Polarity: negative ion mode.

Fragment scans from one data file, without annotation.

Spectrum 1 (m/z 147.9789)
mass	int %
55.3665	25
56.0427	25
69.6302	23
70.5706	100
71.2670	25
82.5585	23
102.0351	29
139.7403	21

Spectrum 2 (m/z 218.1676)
mass	int %
64.1460	37
68.2718	34
70.5966	100
73.8258	29
80.6934	30
81.6804	32
110.5843	28
115.4059	23
129.3983	25
139.2134	28
150.9997	26
171.0069	35

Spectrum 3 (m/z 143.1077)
mass	int %
51.6666	19
65.5153	20
69.8287	100
84.4233	18
96.0486	19
126.9048	87
132.7951	20

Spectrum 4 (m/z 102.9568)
mass	int %
56.2343	25
60.8598	7
69.1392	94
70.4415	100
74.9613	30
76.6258	21
77.4241	21
84.0569	24
84.2125	7
97.2103	8
102.9562	8

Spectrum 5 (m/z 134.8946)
mass	int %
75.0083	5
99.0581	1
99.9258	3
107.1439	1
134.8947	100

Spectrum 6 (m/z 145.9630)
mass	int %
54.1830	5
55.1064	5
58.5837	5
70.1718	28
126.9645	100

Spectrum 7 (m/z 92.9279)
mass	int %
59.8943	1
69.9403	15
79.0519	5
92.9279	100

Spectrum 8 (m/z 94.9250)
mass	int %
62.9637	6
79.9566	100
94.9249	71

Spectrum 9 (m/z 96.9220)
mass	int %
78.9587	100

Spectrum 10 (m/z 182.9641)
mass	int %
54.1076	13
55.4748	12
59.3902	14
64.5911	13
67.1897	12
69.7363	93
69.7558	93
84.3028	14
84.4243	15
112.9609	100
125.1941	11
125.7645	11
152.8217	13

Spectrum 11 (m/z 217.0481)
mass	int %
69.9389	100
158.9940	32
208.1909	30

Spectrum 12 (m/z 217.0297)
mass	int %
64.0837	22
68.8270	24
70.3336	100
106.2409	21
118.7097	21
127.8704	51
128.0351	28
168.6261	21

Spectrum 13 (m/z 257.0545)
mass	int %
70.0601	100
78.9185	15
80.0614	14
167.8052	13
181.1867	12
197.8201	12
228.1562	13
257.0543	52

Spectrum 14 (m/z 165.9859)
mass	int %
59.3442	15
63.3036	15
68.9954	26
71.6826	18
146.9872	19
150.5271	16
165.9854	100

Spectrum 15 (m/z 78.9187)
mass	int %
69.9409	1
78.9187	100

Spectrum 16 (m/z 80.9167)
mass	int %
69.8480	2
80.9166	100

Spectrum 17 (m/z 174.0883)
mass	int %
131.0826	100

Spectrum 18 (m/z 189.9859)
mass	int %
59.6999	12
60.6052	13
71.6696	16
92.9955	19
123.9942	100
127.8487	14

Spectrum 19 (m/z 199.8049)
mass	int %
162.8390	100
164.8360	90
199.8049	81

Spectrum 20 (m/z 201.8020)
mass	int %
164.8360	100
166.8330	30
201.8019	60

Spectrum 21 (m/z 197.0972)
mass	int %
50.8827	82
54.5267	85
70.4807	91
71.6712	90
101.9202	100
143.9416	93

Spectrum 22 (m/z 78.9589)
mass	int %
69.9915	5
78.9587	100

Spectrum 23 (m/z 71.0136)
mass	int %
71.0135	100

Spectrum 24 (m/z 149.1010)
mass	int %
55.9369	3
59.0133	100
131.0344	3
144.1599	3

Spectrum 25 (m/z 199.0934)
mass	int %
78.9588	3
98.9567	24
114.9516	15
125.8732	7
126.9519	3
142.9463	33
154.9465	7
162.8391	100
164.8361	80
170.9409	10

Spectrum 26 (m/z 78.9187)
mass	int %
69.9948	2
70.2405	1
78.9187	100

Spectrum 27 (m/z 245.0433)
mass	int %
50.4603	18
54.6272	18
54.8203	19
60.3633	33
68.3879	34
70.2665	100
73.2818	23
87.0085	90
103.6925	29

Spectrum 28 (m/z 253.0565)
mass	int %
51.0808	9
59.0133	12
61.9880	16
103.9205	9
106.9437	11
119.1583	9
160.1440	9
175.8911	8
189.2014	8
194.7806	8
217.8495	100
225.9077	8

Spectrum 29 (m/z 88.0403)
mass	int %
61.0652	1
70.8834	2
88.0403	100

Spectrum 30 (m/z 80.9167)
mass	int %
69.3819	2
70.1910	10
75.7466	2
78.9588	8
80.9167	100

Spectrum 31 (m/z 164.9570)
mass	int %
78.9588	40
96.9695	100
136.9324	8

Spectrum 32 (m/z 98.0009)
mass	int %
50.8955	75
66.9988	82
67.8827	86
98.0009	100

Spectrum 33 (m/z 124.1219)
mass	int %
56.5723	12
57.8515	11
69.5013	100
73.9276	11
96.9600	46
124.1216	82

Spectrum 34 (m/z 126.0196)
mass	int %
82.0296	100

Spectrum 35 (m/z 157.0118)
mass	int %
89.0244	100
100.9260	4

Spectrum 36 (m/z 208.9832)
mass	int %
78.9588	35
89.0244	58
96.9603	18
96.9695	100

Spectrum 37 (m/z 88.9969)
mass	int %
50.9634	9
51.0335	9
65.7255	11
69.5322	100
75.2383	12
75.2712	10

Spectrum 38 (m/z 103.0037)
mass	int %
52.4559	4
53.4289	4
54.1741	4
59.0134	100
62.3239	3
67.1562	2
67.3152	2
69.2703	27
69.4529	9
69.7085	3
71.2703	14
73.2516	4
84.5989	3
97.2176	3
98.5513	4

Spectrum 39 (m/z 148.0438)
mass	int %
50.7114	13
50.7501	15
56.9312	16
63.2447	14
66.6615	16
69.7484	100
70.0293	23
84.1498	13
92.1395	14
143.7556	14

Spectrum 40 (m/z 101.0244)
mass	int %
55.9671	39
101.0237	100
